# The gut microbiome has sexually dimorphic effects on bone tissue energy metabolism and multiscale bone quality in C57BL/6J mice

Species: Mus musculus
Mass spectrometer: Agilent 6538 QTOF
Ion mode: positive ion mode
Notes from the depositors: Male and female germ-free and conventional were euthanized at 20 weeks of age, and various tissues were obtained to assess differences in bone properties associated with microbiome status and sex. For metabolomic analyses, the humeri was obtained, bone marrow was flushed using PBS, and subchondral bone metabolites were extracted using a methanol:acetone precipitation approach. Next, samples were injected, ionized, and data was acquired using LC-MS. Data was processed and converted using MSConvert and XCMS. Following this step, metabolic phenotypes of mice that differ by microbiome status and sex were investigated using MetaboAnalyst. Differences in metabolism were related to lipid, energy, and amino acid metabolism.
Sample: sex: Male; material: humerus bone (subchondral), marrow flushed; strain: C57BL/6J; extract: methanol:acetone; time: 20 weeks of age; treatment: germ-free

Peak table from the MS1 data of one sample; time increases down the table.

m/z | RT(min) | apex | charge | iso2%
213.007 | 24.35 | 2.1e3 | - | -
231.058 | 24.37 | 3.0e3 | - | -
540.887 | 24.39 | 4.2e3 | - | -
141.134 | 24.39 | 2.6e3 | - | -
133.956 | 24.41 | 2.2e3 | - | -
744.848 | 24.46 | 2.8e3 | - | -
102.271 | 24.46 | 1.4e3 | - | -
254.244 | 24.48 | 2.2e3 | - | -
102.222 | 24.50 | 1.7e3 | - | -
102.232 | 24.53 | 1.5e3 | - | -
437.190 | 24.55 | 1.7e3 | - | -
104.012 | 24.55 | 1.4e3 | - | -
389.243 | 24.57 | 1.5e3 | - | -
176.035 | 24.60 | 1.7e3 | - | -
447.894 | 24.64 | 2.8e3 | - | -
139.100 | 24.64 | 2.7e3 | - | -
269.985 | 24.69 | 2.2e3 | - | -
133.980 | 24.71 | 1.7e3 | - | -
233.072 | 24.71 | 1.5e3 | - | -
269.991 | 24.78 | 3.0e3 | - | -
1246.743 | 24.78 | 1.4e3 | - | -
104.012 | 24.78 | 1.2e3 | - | -
126.973 | 24.82 | 2.6e3 | - | -
162.012 | 24.84 | 2.2e3 | - | -
120.078 | 24.84 | 1.5e3 | - | -
102.215 | 24.87 | 1.9e3 | - | -
